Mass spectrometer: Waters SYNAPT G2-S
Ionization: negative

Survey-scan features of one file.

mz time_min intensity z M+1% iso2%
833.516 11.94 1.0e3 - - -
818.530 11.94 9.4e2 - - -
694.475 11.94 6.2e2 - - -
778.532 11.94 5.2e2 - - -
480.311 11.94 5.1e2 - - -
955.606 11.94 4.3e2 - - -
854.553 11.94 4.1e2 - - -
705.470 11.94 3.9e2 - - -
876.475 11.94 3.9e2 - - -
733.541 11.94 3.5e2 - - -
817.505 11.94 3.4e2 - - -
815.571 11.94 3.3e2 - - -
700.511 11.94 3.1e2 - - -
794.565 11.96 2.8e3 1 49 13
721.499 11.96 2.7e3 - - -
763.508 11.96 2.6e3 - - -
478.293 11.96 2.1e3 1 35 -
780.551 11.96 2.0e3 1 48 -
832.546 11.96 2.0e3 1 50 -
526.291 11.96 2.0e3 1 34 -
788.543 11.96 1.8e3 - - -
816.550 11.96 1.6e3 - - -
736.525 11.96 1.5e3 1 54 -
821.523 11.96 1.4e3 - - -
662.475 11.96 1.3e3 - - -
822.527 11.96 1.3e3 - - -
761.532 11.96 1.2e3 - - -
638.571 11.96 1.2e3 1 35 -
834.522 11.96 1.1e3 - - -
476.277 11.96 1.1e3 - - -
303.232 11.96 1.0e3 - - -
663.479 11.96 1.0e3 - - -
745.545 11.96 9.3e2 1 36 -
848.539 11.96 8.9e2 1 46 -
765.521 11.96 8.7e2 - - -
759.514 11.96 8.6e2 - - -
735.515 11.96 8.5e2 - - -
728.522 11.96 8.4e2 - - -
733.499 11.96 8.3e2 - - -
397.367 11.96 8.0e2 - - -
832.584 11.96 7.5e2 - - -
703.490 11.96 7.3e2 - - -
823.543 11.96 7.1e2 1 76 67
734.505 11.96 7.0e2 - - -
732.522 11.96 6.7e2 - - -
498.261 11.96 6.6e2 - - -
677.475 11.96 6.3e2 - - -
831.532 11.96 6.0e2 - - -
733.529 11.96 5.9e2 - - -
796.522 11.96 5.9e2 - - -
793.504 11.96 5.9e2 1 68 -
730.536 11.96 5.8e2 - - -
837.547 11.96 5.6e2 - - -
720.464 11.96 5.4e2 - - -
795.512 11.96 5.0e2 - - -
729.505 11.96 5.0e2 - - -
874.575 11.96 5.0e2 1 48 -
451.319 11.96 5.0e2 - - -
830.534 11.96 4.9e2 - - -
712.527 11.96 4.8e2 - - -
756.514 11.96 4.8e2 - - -
423.288 11.96 4.6e2 - - -
731.485 11.96 4.5e2 - - -
805.508 11.96 4.3e2 - - -
758.532 11.96 4.3e2 - - -
871.517 11.96 4.1e2 - - -
845.529 11.96 4.1e2 - - -
782.529 11.96 4.0e2 - - -
665.439 11.96 3.9e2 - - -
830.668 11.96 3.8e2 - - -
849.560 11.96 3.8e2 - - -
814.559 11.96 3.8e2 - - -
856.506 11.96 3.5e2 - - -
582.510 11.96 3.3e2 - - -
688.489 11.96 3.2e2 - - -
754.498 11.96 3.2e2 - - -
846.516 11.96 3.2e2 - - -
570.510 11.96 3.0e2 - - -
696.650 11.96 2.9e2 - - -
862.435 11.96 2.9e2 - - -
898.576 11.98 2.1e3 - - -
818.565 11.98 1.9e3 1 47 -
749.529 11.98 1.8e3 - - -
788.518 11.98 1.7e3 - - -
707.484 11.98 1.6e3 1 60 -
760.517 11.98 1.2e3 - - -
719.523 11.98 9.8e2 1 52 -
712.491 11.98 9.4e2 1 43 -
710.664 11.98 8.2e2 - - -
885.556 11.98 7.2e2 - - -
874.475 11.98 6.3e2 - - -
872.535 11.98 6.0e2 1 41 -
690.600 11.98 5.8e2 - - -
700.525 11.98 5.5e2 - - -
723.494 11.98 5.4e2 - - -
830.518 11.98 5.2e2 - - -
721.469 11.98 4.6e2 - - -
693.456 11.98 4.5e2 - - -
297.243 11.98 4.4e2 - - -
757.537 11.98 4.4e2 - - -
862.560 11.98 4.3e2 - - -
759.500 11.98 4.3e2 - - -
842.506 11.98 4.1e2 - - -
701.513 11.98 3.8e2 - - -
698.509 11.98 3.7e2 - - -
869.527 11.98 3.7e2 - - -
890.633 11.98 3.6e2 - - -
757.505 11.98 3.6e2 - - -
463.452 11.98 3.2e2 - - -
812.504 11.98 3.2e2 1 80 -
882.586 11.98 3.1e2 - - -
835.542 11.98 3.0e2 - - -
821.529 11.99 1.2e3 - - -
695.465 11.99 7.5e2 1 53 -
439.283 11.99 3.6e2 - - -
744.491 11.99 3.6e2 - - -
867.558 11.99 3.4e2 - - -
780.514 11.99 3.4e2 1 70 -
899.548 11.99 3.1e2 - - -
869.573 11.99 3.0e2 - - -
820.511 12.01 1.1e3 1 16 -
800.546 12.01 8.4e2 - - -
729.517 12.01 7.8e2 - - -
823.533 12.01 5.3e2 - - -
746.563 12.01 4.4e2 - - -
776.513 12.01 4.4e2 - - -
739.493 12.01 3.6e2 - - -
842.554 12.01 3.5e2 - - -
797.528 12.01 3.5e2 - - -
730.508 12.01 3.1e2 - - -
761.495 12.01 2.9e2 - - -
800.615 12.01 2.8e2 - - -
725.509 12.01 2.8e2 - - -
898.579 12.03 2.2e3 1 62 20
381.173 12.03 2.2e3 - - -
781.558 12.03 9.2e2 - - -
841.500 12.03 7.6e2 - - -
719.486 12.03 6.0e2 - - -
814.535 12.03 5.2e2 1 46 -
859.540 12.03 5.0e2 - - -
726.540 12.03 4.6e2 1 52 -
875.472 12.03 4.3e2 - - -
931.594 12.03 3.9e2 - - -
758.600 12.03 3.8e2 - - -
852.444 12.03 3.4e2 - - -
701.501 12.03 3.2e2 - - -
748.491 12.03 3.0e2 - - -
848.550 12.03 2.9e2 - - -
840.449 12.05 4.8e2 - - -
850.467 12.05 4.6e2 - - -
868.569 12.05 4.1e2 - - -
319.230 12.05 3.3e2 - - -
713.487 12.05 2.8e2 - - -
805.581 12.06 9.4e2 - - -
707.488 12.11 6.1e2 - - -
467.306 12.11 3.7e2 - - -
693.478 12.11 3.1e2 - - -
809.505 12.11 3.0e2 - - -
745.534 12.13 3.8e2 - - -
807.580 12.13 3.2e2 - - -
719.480 12.14 4.7e2 - - -
624.200 12.14 3.6e2 - - -
351.327 12.16 8.2e2 - - -
868.473 12.16 6.2e2 - - -
836.532 12.16 5.9e2 - - -
832.595 12.16 3.2e2 - - -
775.597 12.16 2.8e2 - - -
369.337 12.18 5.6e2 - - -
840.439 12.18 3.4e2 1 73 -
794.520 12.18 2.8e2 - - -
738.513 12.19 5.9e2 - - -
502.289 12.19 5.1e2 - - -
831.592 12.21 7.8e2 - - -
892.471 12.21 5.4e2 - - -
723.490 12.21 4.4e2 - - -
325.311 12.21 4.4e2 - - -
870.510 12.21 4.3e2 - - -
822.539 12.21 2.8e2 - - -
788.531 12.23 9.2e2 - - -
760.514 12.23 5.6e2 - - -
829.570 12.23 4.3e2 - - -
819.562 12.23 4.1e2 - - -
793.538 12.23 4.0e2 1 74 -
765.525 12.23 3.9e2 - - -
966.427 12.23 3.4e2 - - -
787.553 12.23 2.8e2 - - -
859.528 12.26 4.7e2 - - -
763.496 12.26 4.4e2 - - -
477.245 12.31 6.8e2 - - -
832.485 12.31 6.2e2 - - -
795.556 12.33 1.6e3 1 50 -
770.535 12.33 4.7e2 - - -
764.525 12.33 3.1e2 - - -
778.566 12.34 2.8e3 1 51 -
769.543 12.34 9.2e2 - - -
719.456 12.34 5.2e2 - - -
747.491 12.34 2.9e2 - - -
832.494 12.36 8.0e2 1 72 -
851.501 12.36 2.9e2 - - -
816.495 12.38 3.1e2 - - -
